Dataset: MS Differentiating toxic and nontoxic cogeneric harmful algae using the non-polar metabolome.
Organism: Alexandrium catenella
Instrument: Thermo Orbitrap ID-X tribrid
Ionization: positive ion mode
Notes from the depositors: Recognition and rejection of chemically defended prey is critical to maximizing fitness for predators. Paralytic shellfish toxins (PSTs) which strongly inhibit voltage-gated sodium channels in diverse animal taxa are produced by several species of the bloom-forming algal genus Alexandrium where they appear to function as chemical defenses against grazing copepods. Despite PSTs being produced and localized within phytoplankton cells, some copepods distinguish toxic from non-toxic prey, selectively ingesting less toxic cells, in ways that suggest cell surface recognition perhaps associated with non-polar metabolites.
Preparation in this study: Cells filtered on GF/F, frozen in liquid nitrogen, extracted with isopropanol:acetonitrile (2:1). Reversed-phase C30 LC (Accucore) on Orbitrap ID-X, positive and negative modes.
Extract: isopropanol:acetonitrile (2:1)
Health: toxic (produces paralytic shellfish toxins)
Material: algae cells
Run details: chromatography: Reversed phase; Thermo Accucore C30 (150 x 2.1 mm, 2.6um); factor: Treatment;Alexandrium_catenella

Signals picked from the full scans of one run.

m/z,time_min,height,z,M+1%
1212.989,8.62,2.4e6,1,88
1985.647,8.62,6.0e5,1,152
1046.911,8.62,4.9e5,1,52
928.834,8.62,3.9e5,-,-
863.790,8.63,2.1e6,-,-
894.755,8.63,9.9e5,-,-
750.559,8.63,4.4e5,-,-
977.836,8.64,2.6e6,-,-
984.896,8.64,1.0e6,1,69
905.757,8.64,6.8e5,1,69
980.855,8.64,4.0e5,-,-
970.880,8.65,1.7e6,-,-
929.836,8.65,3.8e5,-,-
910.823,8.66,3.8e6,1,54
862.786,8.66,3.6e6,-,-
884.807,8.66,2.4e6,1,50
1807.569,8.66,1.3e6,1,128
1006.880,8.66,8.4e5,1,53
980.901,8.66,8.0e5,1,74
1786.509,8.66,7.4e5,1,118
954.884,8.66,5.7e5,-,-
1078.895,8.66,5.2e5,1,81
1813.529,8.66,5.1e5,1,71
992.864,8.66,4.2e5,1,62
995.920,8.66,3.9e5,-,-
1760.494,8.66,3.8e5,1,134
956.776,8.67,3.1e6,1,39
1781.554,8.67,2.3e6,1,154
978.849,8.67,2.3e6,-,-
1883.601,8.67,8.0e5,1,125
971.746,8.67,3.8e5,-,-
1857.585,8.68,3.1e6,1,137
836.771,8.68,3.0e6,1,51
1755.539,8.68,1.4e6,1,105
173.449,8.68,7.6e5,-,-
980.864,8.69,1.7e6,1,75
1862.541,8.69,8.0e5,1,129
966.849,8.69,7.8e5,1,83
953.837,8.70,2.1e6,1,49
974.817,8.70,1.4e6,1,71
1836.524,8.70,1.4e6,1,123
945.731,8.70,9.2e5,1,85
1066.901,8.70,8.0e5,1,69
810.755,8.70,7.2e5,1,38
579.535,8.70,5.7e5,-,-
997.745,8.70,5.5e5,1,81
1040.885,8.70,4.3e5,1,79
965.828,8.70,4.0e5,1,88
898.786,8.71,3.6e6,1,64
1144.948,8.71,1.2e6,1,79
1119.936,8.71,4.8e5,-,-
279.159,8.71,8.0e5,-,-
754.729,8.71,6.8e5,1,64
173.448,8.71,6.6e5,-,-
1959.576,8.71,4.0e5,1,94
1909.617,8.72,1.6e6,1,170
1936.635,8.72,9.9e5,1,68
1112.958,8.72,8.1e5,-,-
458.420,8.72,7.6e5,-,-
1034.853,8.72,5.9e5,1,62
1914.571,8.72,4.4e5,1,152
464.373,8.73,4.1e5,-,-
1098.942,8.74,1.1e6,1,71
1033.819,8.74,8.5e5,1,79
1075.791,8.74,4.7e5,-,-
1958.574,8.74,4.2e5,-,-
1987.663,8.75,1.4e6,1,144
1993.622,8.75,7.6e5,1,44
1044.895,8.75,7.0e5,1,53
1113.961,8.75,4.9e5,1,49
856.775,8.75,4.0e5,-,-
1046.911,8.76,3.9e6,1,82
1060.927,8.76,3.2e6,1,78
1031.883,8.76,1.7e6,1,37
1023.777,8.76,9.6e5,1,59
1961.647,8.76,9.0e5,1,141
1058.911,8.76,8.6e5,1,58
1118.932,8.76,5.8e5,-,-
808.775,8.76,4.4e5,1,59
1026.848,8.77,7.9e5,1,77
981.788,8.78,3.5e6,1,71
1068.917,8.78,7.4e5,1,78
764.575,8.78,3.9e5,-,-
1120.948,8.79,1.0e6,1,80
714.619,8.80,4.4e6,1,61
492.405,8.80,2.7e6,1,34
1168.948,8.80,2.3e6,1,85
479.392,8.80,2.0e6,-,-
1194.964,8.80,1.5e6,1,75
413.266,8.80,9.1e5,1,29
1411.203,8.80,8.4e5,1,109
1173.903,8.80,6.0e5,1,84
369.352,8.80,5.5e5,1,30
448.327,8.80,4.2e5,-,-
952.833,8.81,2.6e6,1,67
1000.833,8.81,7.9e5,1,93
1171.967,8.81,7.9e5,1,46
1578.342,8.81,3.8e5,1,90
907.773,8.82,2.1e6,1,64
1861.616,8.82,3.8e5,1,108
926.817,8.82,4.4e6,1,67
897.731,8.82,6.7e5,-,-
1573.387,8.82,6.0e5,1,102
945.868,8.82,4.1e5,-,-
986.911,8.83,4.2e6,1,64
929.828,8.83,1.4e6,1,40
900.802,8.83,1.2e6,1,60
1766.540,8.83,8.4e5,1,96
1267.079,8.83,8.2e5,1,66
949.744,8.83,7.5e5,-,-
1740.525,8.84,4.0e6,1,131
905.826,8.84,1.7e6,-,-
918.849,8.84,1.5e6,1,68
890.817,8.84,8.6e5,-,-
930.849,8.84,8.5e5,1,62
579.526,8.84,6.3e5,-,-
908.807,8.85,3.0e6,1,65
917.828,8.85,1.8e6,1,91
869.466,8.85,6.1e5,-,-
1786.589,8.85,4.7e5,-,-
1717.519,8.86,1.8e6,-,-
860.773,8.86,5.0e5,-,-
603.535,8.87,4.0e6,1,39
884.231,8.87,5.6e5,-,-
882.791,8.88,3.5e6,-,-
173.448,8.88,1.9e6,-,-
552.507,8.88,1.3e6,-,-
1851.287,8.88,5.7e5,-,-
1742.563,8.89,1.7e6,-,-
892.816,8.89,7.9e5,-,-
173.449,8.90,2.0e6,-,-
864.802,8.90,6.7e5,-,-
551.503,8.91,3.6e6,-,-
883.794,8.91,1.8e6,-,-
910.814,8.91,7.4e5,-,-
605.550,8.91,4.7e5,-,-
843.773,8.91,4.3e5,-,-
891.812,8.92,1.7e6,-,-
962.854,8.92,7.9e5,1,91
1146.963,8.92,6.5e5,-,-
1688.493,8.93,4.0e6,1,124
908.864,8.93,2.1e6,1,59
892.833,8.93,1.5e6,1,52
880.824,8.93,1.0e6,-,-
1241.063,8.93,9.8e5,1,72
1121.951,8.93,9.4e5,-,-
1052.864,8.93,9.3e5,-,-
954.847,8.93,9.8e5,1,55
923.729,8.93,6.3e5,1,51
1662.477,8.94,7.1e5,1,108
1147.967,8.94,5.3e5,-,-
884.766,8.94,5.0e5,-,-
936.838,8.95,1.5e6,1,75
1026.849,8.95,1.5e6,1,63
829.726,8.95,1.4e6,1,55
1120.948,8.95,1.1e6,-,-
1068.917,8.95,6.2e5,-,-
1004.861,8.95,4.6e5,-,-
872.719,8.95,4.5e5,-,-
953.836,8.96,1.3e6,-,-
1002.848,8.96,8.9e5,-,-
1170.963,8.97,1.9e6,1,85
978.864,8.97,4.1e5,1,84
868.739,8.98,4.1e6,1,58
968.770,8.98,3.3e6,-,-
897.774,8.98,2.6e6,-,-
886.692,8.98,2.5e6,-,-
794.724,8.98,2.2e6,-,-
948.802,8.98,2.1e6,1,70
914.724,8.98,1.6e6,1,55
872.771,8.98,1.2e6,-,-
846.755,8.98,1.2e6,-,-
942.754,8.98,1.1e6,-,-
750.559,8.98,8.2e5,-,-
764.574,8.98,7.2e5,-,-
874.787,8.98,7.1e5,-,-
927.742,8.98,4.9e5,-,-
951.821,8.98,4.4e5,-,-
853.726,8.98,4.0e5,-,-
926.817,8.99,3.3e6,1,65
931.773,8.99,4.5e5,1,87
448.327,9.00,5.5e5,-,-
1175.919,9.00,4.9e5,1,80
1020.917,9.01,4.5e5,1,64
1161.882,9.03,2.5e6,1,87
1227.005,9.03,8.5e5,1,98
1241.021,9.03,7.4e5,1,96
1198.986,9.05,6.3e5,-,-
1201.934,9.05,5.2e5,1,90
1165.010,9.05,7.3e5,1,91
1179.026,9.05,6.0e5,1,92
991.940,9.05,3.9e5,1,29
1099.888,9.07,1.2e6,1,80
983.804,9.08,3.9e6,1,64
1094.932,9.08,3.7e6,1,75
928.833,9.08,2.7e6,1,59
907.773,9.08,1.0e6,1,65
1028.864,9.08,5.3e5,1,60
912.838,9.08,5.0e5,1,69
1048.927,9.09,2.5e6,1,81
